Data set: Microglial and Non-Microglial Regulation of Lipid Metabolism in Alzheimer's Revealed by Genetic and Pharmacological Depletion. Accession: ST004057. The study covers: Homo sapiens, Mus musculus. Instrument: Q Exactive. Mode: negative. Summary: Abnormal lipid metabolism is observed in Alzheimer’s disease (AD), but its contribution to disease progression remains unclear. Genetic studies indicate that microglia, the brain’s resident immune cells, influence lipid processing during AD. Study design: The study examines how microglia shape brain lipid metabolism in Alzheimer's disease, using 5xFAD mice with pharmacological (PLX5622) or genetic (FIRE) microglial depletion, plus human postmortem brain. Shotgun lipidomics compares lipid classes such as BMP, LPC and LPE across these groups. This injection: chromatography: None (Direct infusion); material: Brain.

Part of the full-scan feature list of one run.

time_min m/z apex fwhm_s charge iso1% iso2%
2.59 634.030 6.9e4 6 - - -
2.59 953.834 6.7e4 5 - - -
2.59 680.071 6.3e4 6 - - -
2.60 806.565 7.3e4 4 - - -
2.61 670.939 7.9e4 7 - - -
2.62 784.482 7.4e4 10 - - -
2.62 606.992 7.1e4 10 - - -
2.63 782.562 7.9e4 3 - - -
2.64 753.499 7.9e4 6 - - -
2.64 769.498 7.8e4 8 - - -
2.64 569.439 7.6e4 7 - - -
2.64 692.089 7.5e4 12 - - -
2.64 682.006 7.4e4 9 - - -
2.65 707.037 8.0e4 8 - - -
2.65 880.532 7.8e4 5 - - -
2.65 765.096 7.4e4 13 - - -
2.65 818.932 7.2e4 12 - - -
2.65 819.002 7.0e4 16 - - -
2.65 861.592 5.9e4 6 - - -
2.70 839.008 7.8e4 3 - - -
2.70 798.959 7.7e4 17 - - -
2.70 953.834 6.1e4 8 - - -
2.73 659.122 7.4e4 7 - - -
2.73 754.916 6.3e4 4 - - -
2.73 836.922 5.6e4 4 - - -
2.74 717.964 7.1e4 10 - - -
2.75 595.133 7.9e4 6 - - -
2.75 805.048 7.9e4 10 - - -
2.75 568.966 7.8e4 19 - - -
2.75 676.076 7.6e4 8 - - -
2.75 786.926 7.0e4 7 - - -
2.75 893.486 6.7e4 7 - - -
2.75 721.114 6.6e4 11 - - -
2.75 728.047 6.3e4 4 - - -
2.75 776.023 6.3e4 4 - - -
2.75 793.555 6.1e4 5 - - -
2.76 875.924 7.4e4 7 - - -
2.78 851.027 7.8e4 22 - - -
2.78 828.483 7.6e4 4 - - -
2.78 536.960 5.6e4 5 - - -
2.78 620.958 5.2e4 4 - - -
2.81 821.624 6.9e4 5 - - -
2.81 868.975 6.0e4 7 - - -
2.82 619.285 6.8e4 13 - - -
2.83 850.566 7.9e4 4 - - -
2.83 756.587 7.7e4 21 - - -
2.83 818.542 7.5e4 14 - - -
2.83 717.022 7.3e4 9 - - -
2.83 761.513 7.3e4 5 - - -
2.83 682.473 7.0e4 13 - - -
2.83 864.564 6.9e4 3 - - -
2.83 785.504 6.8e4 12 - - -
2.83 795.566 6.8e4 6 - - -
2.83 573.031 6.6e4 4 - - -
2.83 769.498 6.5e4 34 - - -
2.83 754.916 6.2e4 6 - - -
2.83 593.136 7.6e4 21 - - -
2.83 736.946 7.2e4 11 - - -
2.83 805.048 6.3e4 5 - - -
2.83 722.952 6.1e4 6 - - -
2.84 858.955 6.4e4 10 - - -
2.84 625.001 6.0e4 7 - - -
2.84 710.037 5.9e4 15 - - -
2.84 884.988 5.4e4 6 - - -
2.84 776.023 4.9e4 3 - - -
2.85 595.133 5.8e4 5 - - -
2.86 625.099 6.4e4 13 - - -
2.87 817.575 7.8e4 7 - - -
2.87 553.086 6.8e4 12 - - -
2.87 676.076 6.5e4 3 - - -
2.87 833.018 5.8e4 22 - - -
2.87 634.030 5.4e4 10 - - -
2.90 842.927 7.8e4 8 - - -
2.90 767.515 6.5e4 11 - - -
2.90 793.555 5.2e4 10 - - -
2.90 638.948 4.8e4 6 - - -
2.91 668.960 7.6e4 21 - - -
2.91 619.072 7.0e4 5 - - -
2.91 774.026 6.6e4 24 - - -
2.91 724.053 6.4e4 4 - - -
2.91 742.063 6.4e4 6 - - -
2.91 870.553 6.3e4 5 - - -
2.91 814.910 6.1e4 7 - - -
2.91 779.013 5.9e4 4 - - -
2.91 606.992 5.7e4 6 - - -
2.91 790.592 5.1e4 6 - - -
2.91 692.089 4.9e4 12 - - -
2.91 833.642 4.9e4 9 - - -
2.92 808.583 7.8e4 23 - - -
2.92 853.024 5.5e4 10 - - -
2.92 539.262 5.4e4 9 - - -
2.92 684.583 5.4e4 8 - - -
2.93 680.070 5.5e4 5 - - -
2.93 632.507 5.1e4 3 - - -
2.94 817.574 6.6e4 21 - - -
2.94 602.066 5.2e4 10 - - -
2.97 658.522 5.6e4 6 - - -
2.97 776.545 5.5e4 5 - - -
2.97 717.120 5.5e4 11 - - -
2.97 872.970 5.2e4 3 - - -
2.98 572.478 4.3e4 4 - - -
2.99 509.953 7.4e4 8 - - -
2.99 854.960 6.5e4 24 - - -
2.99 618.962 4.5e4 5 - - -
2.99 795.968 4.5e4 4 - - -
3.00 630.536 5.0e4 10 - - -
3.00 680.506 3.7e4 6 - - -
3.01 779.013 5.0e4 4 - - -
3.03 755.940 4.7e4 8 - - -
3.04 818.542 5.4e4 7 - - -
3.04 634.029 4.6e4 5 - - -
3.05 781.109 5.2e4 5 - - -
3.06 761.513 4.4e4 6 - - -
3.06 863.047 4.0e4 8 - - -
3.08 858.955 5.7e4 5 - - -
3.08 619.072 4.6e4 5 - - -
3.09 821.624 5.0e4 7 - - -
3.11 659.943 6.9e4 11 - - -
3.11 764.998 6.1e4 25 - - -
3.11 861.592 5.9e4 11 - - -
3.11 776.938 5.6e4 5 - - -
3.11 737.504 5.5e4 5 - - -
3.11 630.491 5.3e4 20 - - -
3.11 616.081 5.0e4 6 - - -
3.11 792.932 7.2e4 5 - - -
3.11 776.545 6.8e4 9 - - -
3.11 688.929 6.4e4 3 - - -
3.11 605.056 6.2e4 9 - - -
3.11 736.947 5.7e4 4 - - -
3.11 775.930 5.2e4 3 - - -
3.11 853.024 5.1e4 9 - - -
3.11 884.988 5.1e4 4 - - -
3.11 860.935 5.0e4 5 - - -
3.11 614.084 4.8e4 8 - - -
3.11 733.132 4.8e4 15 - - -
3.12 766.392 7.9e4 3 - - -
3.12 709.454 7.5e4 30 - - -
3.12 800.476 7.3e4 5 - - -
3.12 765.096 7.2e4 20 - - -
3.12 717.120 6.7e4 32 - - -
3.12 736.390 6.6e4 6 - - -
3.12 820.620 6.5e4 19 - - -
3.12 684.583 6.1e4 3 - - -
3.12 606.992 5.7e4 12 - - -
3.12 793.555 5.4e4 9 - - -
3.12 603.473 5.2e4 4 - - -
3.12 710.037 4.9e4 10 - - -
3.12 625.001 4.7e4 13 - - -
3.12 812.975 4.5e4 5 - - -
3.13 779.013 5.3e4 4 - - -
3.13 535.230 4.5e4 10 - - -
3.16 858.955 5.7e4 8 - - -
3.17 687.091 5.3e4 5 - - -
3.17 690.926 4.1e4 5 - - -
3.18 703.006 5.0e4 5 - - -
3.18 669.988 4.7e4 4 - - -
3.18 638.024 4.4e4 8 - - -
3.20 659.122 5.8e4 16 - - -
3.20 671.140 5.5e4 22 - - -
3.20 754.081 5.2e4 8 - - -
3.20 717.964 5.0e4 7 - - -
3.21 642.941 7.3e4 18 - - -
3.21 551.089 6.6e4 23 - - -
3.21 808.583 6.0e4 3 - - -
3.21 721.113 5.7e4 34 - - -
3.21 908.635 5.4e4 4 - - -
3.21 724.053 5.1e4 6 - - -
3.21 779.014 4.4e4 3 - - -
3.22 652.949 7.5e4 13 - - -
3.22 785.504 6.8e4 15 - - -
3.22 569.439 6.2e4 20 - - -
3.22 761.512 5.9e4 20 - - -
3.22 722.952 5.8e4 8 - - -
3.22 760.944 5.6e4 10 - - -
3.22 736.947 4.5e4 7 - - -
3.23 737.504 4.9e4 3 - - -
3.23 572.478 4.8e4 8 - - -
3.24 888.554 7.6e4 43 - - -
3.24 684.583 7.0e4 26 - - -
3.24 524.295 5.9e4 11 - - -
3.24 717.522 5.6e4 5 - - -
3.25 818.543 6.2e4 4 - - -
3.26 592.945 7.4e4 8 - - -
3.26 553.086 6.1e4 7 - - -
3.26 603.472 5.5e4 7 - - -
3.26 793.556 4.2e4 2 - - -
3.27 692.089 4.7e4 4 - - -
3.28 688.991 5.8e4 4 - - -
3.28 821.624 4.7e4 6 - - -
3.29 535.229 4.8e4 8 - - -
3.29 817.610 4.4e4 4 - - -
3.30 652.972 5.8e4 18 - - -
3.30 816.908 4.3e4 4 - - -
3.31 538.268 4.1e4 4 - - -
3.33 812.913 4.9e4 6 - - -
3.37 528.447 5.6e4 20 - - -
3.38 616.081 5.1e4 7 - - -
3.38 881.514 4.9e4 6 - - -
3.38 882.991 4.7e4 8 - - -
3.38 793.029 4.5e4 5 - - -
3.38 680.071 4.4e4 5 - - -
3.38 606.992 6.2e4 9 - - -
3.38 717.964 5.6e4 7 - - -
3.38 625.099 5.5e4 25 - - -
3.38 736.389 5.4e4 11 - - -
3.38 859.519 4.6e4 5 - - -
3.39 756.587 7.0e4 13 - - -
3.39 659.943 6.9e4 2 - - -
3.39 805.047 6.8e4 42 - - -
3.39 743.538 6.5e4 20 - - -
3.39 604.947 6.5e4 14 - - -
3.39 825.927 6.1e4 3 - - -
3.39 604.995 6.1e4 3 - - -
3.39 858.955 5.7e4 12 - - -
3.39 795.566 5.6e4 6 - - -
3.39 942.920 5.4e4 5 - - -
3.39 703.006 5.2e4 10 - - -
3.39 870.553 5.1e4 4 - - -
3.39 573.031 4.9e4 11 - - -
3.40 738.942 6.3e4 22 - - -
3.40 724.053 5.9e4 31 - - -
3.40 619.072 5.9e4 12 - - -
3.40 872.970 4.8e4 7 - - -
3.41 790.592 5.7e4 12 - - -
3.44 820.621 6.3e4 24 - - -
3.44 833.018 4.7e4 3 - - -
3.45 762.007 5.5e4 4 - - -
3.45 812.913 5.1e4 6 - - -
3.45 722.951 4.9e4 4 - - -
3.45 721.052 5.6e4 8 - - -
3.46 569.439 6.6e4 14 - - -
3.46 769.498 6.3e4 17 - - -
3.46 793.555 5.8e4 5 - - -
3.46 781.109 5.8e4 8 - - -
3.46 680.506 5.5e4 3 - - -
3.46 825.498 5.3e4 5 - - -
3.46 583.114 4.6e4 6 - - -
3.46 781.954 4.3e4 3 - - -
3.47 821.624 6.0e4 3 - - -
3.47 800.476 5.6e4 7 - - -
3.47 719.962 4.4e4 4 - - -
3.51 535.230 5.2e4 6 - - -
3.51 865.042 5.0e4 4 - - -
3.52 767.516 6.2e4 3 - - -
3.52 736.389 6.1e4 9 - - -
3.52 816.907 5.2e4 8 - - -
3.52 573.031 4.5e4 3 - - -
3.53 559.949 6.3e4 7 - - -
3.53 942.920 5.1e4 5 - - -
3.53 953.834 5.1e4 3 - - -
3.54 652.949 6.8e4 27 - - -
3.54 659.122 5.9e4 13 - - -
3.54 737.503 5.3e4 2 - - -
3.54 687.091 5.3e4 16 - - -
3.54 988.924 5.2e4 4 - - -
3.55 609.946 6.5e4 6 - - -
3.55 642.941 6.0e4 5 - - -
3.55 875.924 5.0e4 7 - - -
3.55 763.521 4.7e4 5 - - -
3.56 764.997 6.8e4 25 - - -
3.56 572.477 4.9e4 11 - - -
3.57 760.944 5.7e4 12 - - -
3.57 605.057 5.5e4 5 - - -
3.57 754.081 5.0e4 4 - - -
3.57 789.521 4.7e4 3 - - -
3.57 630.097 4.5e4 5 - - -
3.58 740.065 7.6e4 31 - - -
3.58 785.504 4.9e4 7 - - -
3.59 761.513 5.2e4 4 - - -
3.59 872.970 5.2e4 3 - - -
3.59 603.473 4.0e4 3 - - -
3.61 668.960 6.1e4 4 - - -
3.65 830.923 5.7e4 24 - - -
3.65 817.574 5.6e4 12 - - -
3.66 738.942 6.2e4 17 - - -
3.67 854.960 7.2e4 14 - - -
3.67 709.454 7.0e4 7 - - -
3.67 692.089 6.8e4 29 - - -
3.67 833.018 6.4e4 21 - - -
3.67 812.974 5.8e4 18 - - -
3.67 676.076 5.5e4 29 - - -
3.67 628.100 5.4e4 5 - - -
3.67 812.913 5.2e4 8 - - -
3.68 658.522 7.1e4 43 - - -
3.68 853.504 6.0e4 8 - - -
3.68 664.990 6.0e4 5 - - -
3.68 630.097 5.9e4 6 - - -
3.69 814.910 8.0e4 21 - - -
3.69 805.048 6.4e4 3 - - -
3.69 606.992 6.3e4 10 - - -
3.69 619.072 5.8e4 9 - - -
3.72 743.538 7.9e4 7 - - -
3.72 825.927 7.8e4 4 - - -
3.72 526.954 7.8e4 5 - - -
3.72 875.924 7.0e4 6 - - -
3.72 858.955 6.8e4 18 - - -
3.72 669.987 6.7e4 12 - - -
3.72 688.991 6.7e4 16 - - -
3.72 682.006 6.5e4 42 - - -
3.72 843.527 6.3e4 7 - - -
3.72 722.952 6.2e4 6 - - -
3.72 603.473 5.7e4 5 - - -
3.72 785.504 5.6e4 4 - - -
3.72 800.476 5.3e4 9 - - -
3.73 721.114 6.2e4 14 - - -
3.73 573.031 6.2e4 15 - - -
3.74 781.108 7.4e4 7 - - -
3.74 789.521 7.3e4 10 - - -
3.74 853.024 6.5e4 6 - - -
3.74 830.923 6.2e4 6 - - -
3.74 717.964 6.2e4 12 - - -
3.74 825.498 5.6e4 5 - - -
3.75 769.498 7.8e4 7 - - -
3.75 662.061 7.6e4 64 - - -
3.75 942.921 7.1e4 6 - - -
3.75 614.084 5.4e4 11 - - -
3.78 638.024 5.6e4 4 - - -
3.79 671.140 6.6e4 4 - - -
3.79 630.536 5.8e4 8 - - -
3.80 735.973 5.5e4 5 - - -
3.83 881.513 7.5e4 8 - - -
3.83 680.506 5.7e4 5 - - -
3.84 551.089 7.9e4 14 - - -
3.84 768.952 7.4e4 30 - - -
3.84 616.081 7.1e4 24 - - -
3.84 717.120 7.0e4 7 - - -
3.84 682.006 6.1e4 3 - - -
3.85 808.583 7.1e4 9 - - -
3.86 586.957 7.9e4 20 - - -
3.86 661.531 7.8e4 10 - - -
3.86 892.926 7.6e4 10 - - -
3.86 625.099 7.4e4 20 - - -
3.86 754.916 7.3e4 49 - - -
3.86 668.960 6.8e4 11 - - -
3.86 825.498 6.5e4 5 - - -
3.86 569.098 6.4e4 7 - - -
3.86 761.513 6.0e4 3 - - -
3.86 888.554 7.8e4 8 - - -
3.86 642.940 7.6e4 14 - - -
3.86 774.026 7.1e4 38 - - -
3.87 850.566 6.4e4 5 - - -
3.87 830.923 6.2e4 5 - - -
3.88 854.961 6.3e4 6 - - -
3.88 823.539 6.1e4 5 - - -
3.88 908.636 5.8e4 5 - - -
3.94 865.042 6.0e4 3 - - -
3.95 686.950 7.9e4 25 - - -
3.95 853.504 7.7e4 9 - - -
3.95 860.934 7.4e4 6 - - -
3.97 690.092 3.8e4 6 - - -
